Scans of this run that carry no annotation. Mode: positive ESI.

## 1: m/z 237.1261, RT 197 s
| m/z | rel. int. |
|---|---|
| 120.082 | 999 |
| 166.088 | 842 |
| 237.126 | 149 |
| 191.119 | 68 |
| 86.097 | 52 |
| 131.050 | 42 |
| 107.051 | 36 |
| 124.031 | 35 |
| 65.045 | 35 |

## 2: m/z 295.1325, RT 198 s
| m/z | rel. int. |
|---|---|
| 86.097 | 999 |
| 120.082 | 851 |
| 84.045 | 450 |
| 166.088 | 394 |
| 277.121 | 332 |
| 231.115 | 263 |
| 182.083 | 134 |
| 136.077 | 133 |
| 102.056 | 96 |
| 56.050 | 56 |
| 165.057 | 49 |
| 186.094 | 47 |
| 278.116 | 45 |
| 260.107 | 37 |
| 85.029 | 33 |

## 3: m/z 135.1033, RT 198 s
| m/z | rel. int. |
|---|---|
| 73.066 | 999 |
| 59.050 | 208 |
| 89.061 | 169 |
| 55.935 | 63 |
| 91.055 | 58 |
| 132.037 | 34 |
| 90.948 | 31 |

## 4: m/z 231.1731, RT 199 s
| m/z | rel. int. |
|---|---|
| 86.097 | 999 |
| 72.082 | 611 |
| 231.173 | 134 |
| 55.055 | 51 |
| 185.167 | 33 |

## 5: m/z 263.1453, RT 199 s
| m/z | rel. int. |
|---|---|
| 86.097 | 999 |
| 70.066 | 188 |
| 263.145 | 124 |
| 150.060 | 106 |
| 69.071 | 74 |

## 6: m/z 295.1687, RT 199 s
| m/z | rel. int. |
|---|---|
| 86.097 | 999 |
| 120.082 | 879 |
| 84.045 | 475 |
| 166.088 | 407 |
| 277.121 | 302 |
| 231.115 | 242 |
| 136.077 | 149 |
| 182.083 | 135 |
| 102.056 | 91 |
| 186.093 | 71 |
| 295.168 | 68 |
| 278.116 | 67 |
| 259.111 | 40 |
| 260.106 | 39 |
| 56.050 | 38 |
| 119.051 | 37 |
| 165.056 | 33 |

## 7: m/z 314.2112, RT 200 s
| m/z | rel. int. |
|---|---|
| 72.082 | 999 |
| 314.210 | 799 |
| 110.072 | 720 |
| 116.072 | 711 |
| 70.066 | 298 |
| 171.151 | 254 |
| 199.146 | 191 |
| 268.204 | 181 |
| 95.061 | 138 |
| 156.078 | 119 |
| 268.101 | 102 |
| 83.061 | 90 |
| 55.055 | 60 |
| 135.118 | 58 |
| 69.071 | 55 |
| 132.103 | 49 |

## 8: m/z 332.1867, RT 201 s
| m/z | rel. int. |
|---|---|
| 86.097 | 999 |
| 102.056 | 363 |
| 173.094 | 324 |
| 132.103 | 315 |
| 201.089 | 315 |
| 84.045 | 243 |
| 72.081 | 220 |
| 139.113 | 217 |
| 259.193 | 195 |
| 155.083 | 180 |
| 199.182 | 127 |
| 203.129 | 124 |
| 121.102 | 100 |
| 187.110 | 90 |
| 69.071 | 77 |
| 215.105 | 71 |
| 84.082 | 69 |
| 183.078 | 69 |
| 81.071 | 60 |
| 227.177 | 57 |
| 93.071 | 54 |
| 130.088 | 54 |
| 110.062 | 53 |
| 132.112 | 51 |
| 94.087 | 45 |
| 55.055 | 44 |
| 111.097 | 42 |
| 95.087 | 41 |

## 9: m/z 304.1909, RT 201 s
| m/z | rel. int. |
|---|---|
| 173.094 | 999 |
| 145.099 | 914 |
| 74.061 | 772 |
| 86.097 | 406 |
| 100.077 | 365 |
| 107.050 | 277 |
| 132.104 | 245 |
| 56.050 | 145 |
| 101.072 | 141 |
| 83.061 | 136 |
| 127.088 | 134 |
| 233.152 | 134 |
| 286.179 | 132 |
| 110.061 | 126 |
| 226.897 | 118 |
| 280.872 | 97 |
| 58.066 | 88 |
| 113.061 | 80 |
| 203.141 | 80 |
| 141.140 | 61 |
| 180.890 | 59 |
| 154.863 | 46 |
| 208.887 | 45 |
| 72.082 | 45 |
| 155.083 | 43 |
| 84.082 | 40 |
| 56.053 | 31 |

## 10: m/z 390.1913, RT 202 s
| m/z | rel. int. |
|---|---|
| 84.045 | 999 |
| 86.097 | 870 |
| 132.103 | 712 |
| 102.056 | 360 |
| 241.085 | 306 |
| 167.083 | 147 |
| 195.078 | 133 |
| 231.100 | 127 |
| 129.067 | 90 |
| 243.136 | 89 |
| 213.089 | 83 |
| 56.050 | 81 |
| 259.095 | 80 |
| 84.082 | 68 |
| 197.131 | 66 |
| 72.081 | 63 |
| 245.098 | 50 |
| 117.991 | 40 |
| 74.935 | 39 |

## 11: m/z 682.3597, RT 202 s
| m/z | rel. int. |
|---|---|
| 110.073 | 999 |
| 682.358 | 289 |
| 86.097 | 101 |
| 178.136 | 78 |
| 221.105 | 70 |
| 551.262 | 63 |
| 83.061 | 54 |
| 383.206 | 50 |
| 252.111 | 41 |
| 176.083 | 39 |
| 93.046 | 36 |
| 437.219 | 35 |
| 102.056 | 32 |
| 589.764 | 32 |
| 239.116 | 32 |
| 171.115 | 31 |

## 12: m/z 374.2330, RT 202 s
| m/z | rel. int. |
|---|---|
| 86.097 | 999 |
| 199.182 | 292 |
| 227.178 | 165 |
| 148.062 | 61 |
| 69.071 | 51 |
| 261.146 | 34 |
| 120.082 | 34 |
| 70.066 | 31 |

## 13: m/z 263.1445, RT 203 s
| m/z | rel. int. |
|---|---|
| 70.066 | 999 |
| 86.097 | 988 |
| 263.143 | 250 |
| 150.060 | 137 |
| 69.071 | 77 |
| 104.054 | 34 |

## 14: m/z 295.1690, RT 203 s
| m/z | rel. int. |
|---|---|
| 86.097 | 999 |
| 136.077 | 840 |
| 91.055 | 236 |
| 119.050 | 178 |
| 120.082 | 121 |
| 295.169 | 115 |
| 166.089 | 90 |
| 165.056 | 63 |
| 84.045 | 56 |
| 212.034 | 55 |
| 209.007 | 54 |
| 198.079 | 53 |
| 63.902 | 47 |

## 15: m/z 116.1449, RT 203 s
| m/z | rel. int. |
|---|---|
| 116.145 | 999 |
| 74.097 | 438 |
| 70.066 | 99 |
| 98.097 | 37 |
| 72.082 | 17 |
| 57.071 | 14 |

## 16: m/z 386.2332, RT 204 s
| m/z | rel. int. |
|---|---|
| 386.232 | 999 |
| 110.072 | 892 |
| 340.225 | 188 |
| 156.078 | 171 |
| 95.061 | 130 |
| 83.061 | 117 |
| 93.046 | 67 |
| 112.088 | 55 |
| 70.066 | 39 |
| 103.142 | 33 |
| 274.069 | 31 |
| 105.116 | 31 |

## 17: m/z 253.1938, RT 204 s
| m/z | rel. int. |
|---|---|
| 253.194 | 999 |
| 123.118 | 569 |
| 180.104 | 411 |
| 81.071 | 163 |
| 67.055 | 45 |

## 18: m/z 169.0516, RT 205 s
| m/z | rel. int. |
|---|---|
| 141.056 | 999 |
| 109.066 | 535 |
| 169.051 | 509 |
| 123.082 | 362 |
| 81.071 | 333 |
| 126.032 | 290 |
| 111.009 | 156 |
| 95.087 | 122 |
| 79.055 | 80 |
| 111.045 | 75 |
| 98.098 | 40 |
| 151.077 | 34 |

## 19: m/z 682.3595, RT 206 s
| m/z | rel. int. |
|---|---|
| 110.072 | 999 |
| 682.359 | 282 |
| 86.097 | 138 |
| 102.056 | 95 |
| 178.136 | 76 |
| 221.106 | 65 |
| 83.061 | 56 |
| 93.046 | 52 |
| 437.217 | 52 |
| 383.208 | 46 |
| 70.066 | 46 |
| 84.045 | 46 |
| 665.333 | 38 |
| 551.262 | 37 |

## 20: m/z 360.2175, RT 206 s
| m/z | rel. int. |
|---|---|
| 86.097 | 999 |
| 199.182 | 267 |
| 227.177 | 156 |
| 69.071 | 51 |
| 247.131 | 46 |

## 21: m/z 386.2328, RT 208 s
| m/z | rel. int. |
|---|---|
| 386.232 | 999 |
| 110.072 | 848 |
| 340.226 | 193 |
| 156.078 | 156 |
| 95.061 | 137 |
| 83.061 | 100 |
| 112.088 | 68 |
| 93.046 | 58 |

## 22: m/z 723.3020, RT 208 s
| m/z | rel. int. |
|---|---|
| 84.045 | 999 |
| 87.056 | 488 |
| 102.056 | 358 |
| 120.082 | 300 |
| 169.062 | 295 |
| 283.106 | 290 |
| 294.148 | 191 |
| 276.136 | 177 |
| 166.088 | 176 |
| 412.150 | 157 |
| 83.061 | 146 |
| 244.095 | 137 |
| 129.067 | 129 |
| 172.073 | 117 |
| 231.116 | 112 |
| 70.030 | 111 |
| 113.072 | 111 |
| 238.085 | 110 |
| 136.041 | 102 |
| 258.111 | 102 |
| 277.121 | 99 |
| 127.051 | 91 |
| 226.085 | 90 |
| 141.067 | 90 |
| 220.073 | 85 |
| 395.124 | 82 |
| 266.079 | 78 |
| 101.072 | 73 |

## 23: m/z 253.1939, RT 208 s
| m/z | rel. int. |
|---|---|
| 253.193 | 999 |
| 123.118 | 679 |
| 180.104 | 466 |
| 81.071 | 174 |
| 114.056 | 36 |
| 95.086 | 36 |
| 58.066 | 32 |
| 67.055 | 29 |
| 152.109 | 29 |
| 96.936 | 23 |
| 239.256 | 21 |

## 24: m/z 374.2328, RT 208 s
| m/z | rel. int. |
|---|---|
| 86.097 | 999 |
| 199.182 | 254 |
| 227.177 | 195 |
| 261.146 | 98 |
| 148.062 | 82 |
| 69.071 | 38 |

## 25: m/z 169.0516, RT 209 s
| m/z | rel. int. |
|---|---|
| 141.056 | 999 |
| 169.051 | 629 |
| 109.066 | 467 |
| 123.082 | 348 |
| 81.071 | 317 |
| 126.033 | 272 |
| 111.009 | 201 |
| 79.055 | 99 |
| 95.087 | 94 |
| 111.045 | 80 |
| 151.077 | 47 |
| 109.030 | 35 |
| 67.055 | 35 |
| 105.071 | 31 |

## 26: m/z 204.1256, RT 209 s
| m/z | rel. int. |
|---|---|
| 109.066 | 999 |
| 169.088 | 669 |
| 123.082 | 235 |
| 81.071 | 219 |
| 141.092 | 94 |
| 111.045 | 69 |
| 99.082 | 67 |
| 187.098 | 55 |
| 139.983 | 38 |
| 127.076 | 38 |

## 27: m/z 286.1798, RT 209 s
| m/z | rel. int. |
|---|---|
| 70.066 | 999 |
| 116.072 | 578 |
| 127.088 | 255 |
| 86.097 | 228 |
| 143.119 | 215 |
| 155.083 | 172 |
| 286.178 | 91 |
| 251.097 | 80 |
| 123.118 | 58 |
| 229.157 | 50 |
| 75.056 | 46 |
| 69.071 | 46 |
| 81.071 | 39 |
| 171.114 | 39 |

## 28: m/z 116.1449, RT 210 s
| m/z | rel. int. |
|---|---|
| 116.145 | 999 |
| 74.097 | 467 |
| 70.066 | 145 |
| 98.098 | 38 |
| 72.082 | 19 |

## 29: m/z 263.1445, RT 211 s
| m/z | rel. int. |
|---|---|
| 86.097 | 999 |
| 70.066 | 488 |
| 104.054 | 316 |
| 56.050 | 253 |
| 263.143 | 227 |
| 150.060 | 159 |
| 189.076 | 138 |
| 61.012 | 130 |
| 146.062 | 67 |
| 171.065 | 53 |
| 140.123 | 52 |
| 94.928 | 49 |
| 77.075 | 44 |

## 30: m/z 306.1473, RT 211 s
| m/z | rel. int. |
|---|---|
| 188.073 | 999 |
| 74.061 | 677 |
| 205.099 | 551 |
| 306.148 | 457 |
| 146.061 | 454 |
| 144.082 | 168 |
| 56.050 | 107 |
| 245.095 | 99 |
| 84.045 | 96 |
| 132.083 | 83 |
| 203.005 | 60 |
| 260.143 | 59 |
| 130.067 | 56 |
| 83.050 | 56 |
| 118.067 | 55 |
| 113.965 | 53 |
| 85.040 | 47 |
| 84.081 | 45 |
| 79.055 | 40 |

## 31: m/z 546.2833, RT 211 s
| m/z | rel. int. |
|---|---|
| 86.097 | 999 |
| 300.159 | 299 |
| 72.082 | 280 |
| 247.131 | 194 |
| 187.073 | 167 |
| 159.078 | 119 |
| 399.227 | 118 |
| 102.056 | 92 |
| 141.067 | 90 |
| 84.045 | 63 |
| 185.167 | 59 |
| 371.232 | 55 |
| 148.062 | 54 |
| 69.071 | 47 |
| 213.162 | 46 |
| 272.163 | 36 |
| 124.041 | 32 |
| 360.217 | 32 |

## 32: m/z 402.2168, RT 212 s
| m/z | rel. int. |
|---|---|
| 402.216 | 999 |
| 202.110 | 934 |
| 145.051 | 419 |
| 123.118 | 292 |
| 81.071 | 275 |
| 110.072 | 218 |
| 86.097 | 192 |
| 84.082 | 139 |
| 102.092 | 126 |
| 72.082 | 117 |
| 99.045 | 105 |
| 95.087 | 93 |
| 332.913 | 77 |
| 201.238 | 71 |
| 69.071 | 67 |
| 54.026 | 65 |

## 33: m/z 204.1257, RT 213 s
| m/z | rel. int. |
|---|---|
| 109.066 | 999 |
| 169.088 | 611 |
| 123.082 | 286 |
| 81.071 | 273 |
| 141.093 | 110 |
| 187.099 | 95 |
| 111.045 | 69 |
| 79.055 | 41 |
| 99.081 | 40 |

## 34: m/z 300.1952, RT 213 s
| m/z | rel. int. |
|---|---|
| 70.066 | 999 |
| 116.072 | 368 |
| 86.097 | 292 |
| 169.099 | 206 |
| 141.104 | 152 |
| 157.135 | 122 |
| 300.195 | 115 |
| 185.130 | 52 |
| 89.061 | 43 |
| 257.182 | 30 |

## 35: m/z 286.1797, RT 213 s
| m/z | rel. int. |
|---|---|
| 116.072 | 999 |
| 70.066 | 933 |
| 86.097 | 420 |
| 143.119 | 328 |
| 127.088 | 167 |
| 155.083 | 115 |
| 75.056 | 84 |
| 286.179 | 62 |
| 171.115 | 60 |
| 229.157 | 46 |
| 268.071 | 44 |

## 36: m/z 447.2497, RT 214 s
| m/z | rel. int. |
|---|---|
| 72.082 | 999 |
| 219.136 | 404 |
| 201.125 | 353 |
| 86.097 | 328 |
| 229.121 | 313 |
| 102.056 | 220 |
| 132.104 | 207 |
| 60.045 | 151 |
| 84.045 | 109 |
| 55.055 | 94 |
| 316.154 | 82 |
| 173.130 | 71 |
| 126.056 | 61 |
| 70.066 | 39 |
| 171.079 | 39 |
| 149.025 | 38 |
| 153.056 | 37 |
| 183.115 | 35 |
| 298.145 | 34 |
| 156.104 | 32 |

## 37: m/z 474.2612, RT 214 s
| m/z | rel. int. |
|---|---|
| 72.082 | 999 |
| 86.097 | 356 |
| 243.137 | 233 |
| 84.045 | 180 |
| 214.121 | 139 |
| 343.165 | 133 |
| 102.056 | 132 |
| 261.147 | 101 |
| 70.066 | 99 |
| 132.103 | 81 |
| 197.130 | 74 |
| 226.085 | 73 |
| 197.093 | 72 |
| 169.099 | 71 |
| 143.083 | 69 |
| 115.088 | 69 |
| 55.055 | 61 |
| 70.029 | 60 |
| 367.278 | 55 |
| 204.979 | 54 |
| 272.127 | 53 |
| 267.272 | 51 |
| 351.954 | 51 |
| 275.124 | 50 |
| 141.104 | 49 |
| 69.094 | 40 |

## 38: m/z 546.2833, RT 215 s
| m/z | rel. int. |
|---|---|
| 86.097 | 999 |
| 72.082 | 395 |
| 300.158 | 147 |
| 247.133 | 121 |
| 102.056 | 116 |
| 187.073 | 106 |
| 159.078 | 87 |
| 399.230 | 69 |
| 84.045 | 66 |
| 419.076 | 60 |
| 70.066 | 56 |

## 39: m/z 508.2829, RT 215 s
| m/z | rel. int. |
|---|---|
| 86.097 | 999 |
| 72.082 | 335 |
| 185.167 | 282 |
| 136.077 | 243 |
| 182.083 | 208 |
| 213.162 | 163 |
| 296.128 | 143 |
| 165.057 | 119 |
| 508.282 | 79 |
| 270.184 | 51 |
| 87.056 | 46 |
| 69.071 | 45 |
| 70.066 | 44 |
| 239.105 | 42 |
| 115.051 | 35 |
| 395.196 | 34 |
| 193.099 | 34 |
| 55.055 | 33 |
| 116.072 | 31 |

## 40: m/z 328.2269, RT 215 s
| m/z | rel. int. |
|---|---|
| 86.097 | 999 |
| 116.072 | 762 |
| 185.167 | 320 |
| 213.162 | 298 |
| 70.066 | 297 |
| 72.082 | 288 |
| 110.072 | 118 |
| 282.187 | 51 |
| 195.103 | 45 |
| 69.071 | 39 |
| 95.061 | 38 |
| 293.068 | 34 |
| 186.165 | 32 |

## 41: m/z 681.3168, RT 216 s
| m/z | rel. int. |
|---|---|
| 70.066 | 999 |
| 279.137 | 554 |
| 181.062 | 277 |
| 72.082 | 180 |
| 60.045 | 134 |
| 102.056 | 80 |
| 84.045 | 73 |
| 199.074 | 65 |
| 403.184 | 64 |
| 279.109 | 62 |
| 286.106 | 61 |
| 385.176 | 60 |
| 250.086 | 41 |
| 139.876 | 41 |
| 166.864 | 41 |
| 357.182 | 41 |
| 587.809 | 40 |
| 86.097 | 39 |
| 673.061 | 39 |
| 648.486 | 36 |
| 339.169 | 35 |
| 303.233 | 35 |

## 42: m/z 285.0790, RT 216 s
| m/z | rel. int. |
|---|---|
| 285.078 | 999 |
| 267.068 | 978 |
| 252.044 | 123 |
| 224.049 | 69 |
| 211.077 | 53 |
| 267.040 | 51 |
| 99.045 | 48 |
| 239.074 | 40 |
| 221.062 | 33 |
| 123.021 | 32 |

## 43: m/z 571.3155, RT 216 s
| m/z | rel. int. |
|---|---|
| 70.066 | 999 |
| 230.116 | 856 |
| 86.097 | 198 |
| 215.142 | 195 |
| 72.082 | 170 |
| 213.089 | 82 |
| 243.137 | 79 |
| 84.045 | 72 |
| 102.056 | 68 |
| 133.062 | 61 |
| 155.083 | 57 |
| 230.139 | 53 |
| 197.131 | 53 |
| 129.068 | 48 |
| 116.072 | 41 |
| 402.237 | 34 |
| 329.186 | 33 |

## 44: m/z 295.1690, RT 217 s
| m/z | rel. int. |
|---|---|
| 136.077 | 999 |
| 91.055 | 196 |
| 119.050 | 156 |
| 295.168 | 91 |
| 86.097 | 48 |

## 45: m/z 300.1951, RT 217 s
| m/z | rel. int. |
|---|---|
| 70.066 | 999 |
| 116.072 | 493 |
| 86.097 | 386 |
| 169.099 | 215 |
| 300.194 | 178 |
| 141.104 | 160 |
| 157.135 | 142 |
| 185.131 | 74 |
| 89.061 | 44 |
| 283.178 | 32 |

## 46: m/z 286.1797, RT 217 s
| m/z | rel. int. |
|---|---|
| 116.072 | 999 |
| 86.097 | 594 |
| 70.066 | 345 |
| 143.119 | 257 |
| 171.115 | 70 |
| 268.071 | 47 |
| 245.188 | 43 |

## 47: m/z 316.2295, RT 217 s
| m/z | rel. int. |
|---|---|
| 72.082 | 999 |
| 86.097 | 564 |
| 102.092 | 484 |
| 171.151 | 412 |
| 116.072 | 376 |
| 199.146 | 337 |
| 173.130 | 145 |
| 199.182 | 125 |
| 70.066 | 113 |
| 123.118 | 100 |
| 81.071 | 93 |
| 227.177 | 87 |
| 55.055 | 67 |
| 84.082 | 65 |
| 201.125 | 65 |
| 60.045 | 50 |

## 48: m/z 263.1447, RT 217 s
| m/z | rel. int. |
|---|---|
| 104.054 | 999 |
| 56.050 | 528 |
| 120.082 | 389 |
| 116.072 | 306 |
| 61.011 | 268 |
| 263.144 | 164 |
| 70.066 | 111 |
| 86.097 | 88 |
| 215.141 | 74 |
| 74.061 | 64 |
| 132.103 | 34 |
| 217.140 | 30 |

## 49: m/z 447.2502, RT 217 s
| m/z | rel. int. |
|---|---|
| 72.082 | 999 |
| 219.136 | 369 |
| 229.121 | 357 |
| 201.126 | 355 |
| 86.097 | 250 |
| 102.056 | 191 |
| 132.103 | 184 |
| 60.045 | 146 |
| 84.045 | 88 |
| 55.055 | 76 |
| 173.130 | 71 |
| 316.154 | 61 |
| 429.239 | 49 |
| 126.056 | 43 |
| 447.247 | 36 |
| 183.115 | 34 |

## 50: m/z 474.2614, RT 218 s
| m/z | rel. int. |
|---|---|
| 72.082 | 999 |
| 86.097 | 383 |
| 214.121 | 199 |
| 70.066 | 192 |
| 243.137 | 190 |
| 84.045 | 134 |
| 343.164 | 111 |
| 261.146 | 109 |
| 132.103 | 99 |
| 197.095 | 98 |
| 169.100 | 92 |
| 102.056 | 88 |
| 55.055 | 85 |
| 244.096 | 81 |
| 129.103 | 80 |
| 412.000 | 70 |
| 87.056 | 65 |
| 69.071 | 64 |
| 114.938 | 55 |
| 148.062 | 52 |
| 119.005 | 51 |

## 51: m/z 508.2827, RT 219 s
| m/z | rel. int. |
|---|---|
| 86.097 | 999 |
| 72.082 | 324 |
| 185.167 | 311 |
| 182.083 | 270 |
| 136.077 | 250 |
| 213.162 | 207 |
| 296.127 | 178 |
| 165.057 | 106 |
| 69.071 | 44 |
| 327.206 | 43 |
| 270.185 | 43 |
| 239.104 | 42 |
| 395.197 | 40 |
| 87.056 | 34 |
| 84.082 | 31 |

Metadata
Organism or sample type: Mus musculus
MS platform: Q Exactive
Study: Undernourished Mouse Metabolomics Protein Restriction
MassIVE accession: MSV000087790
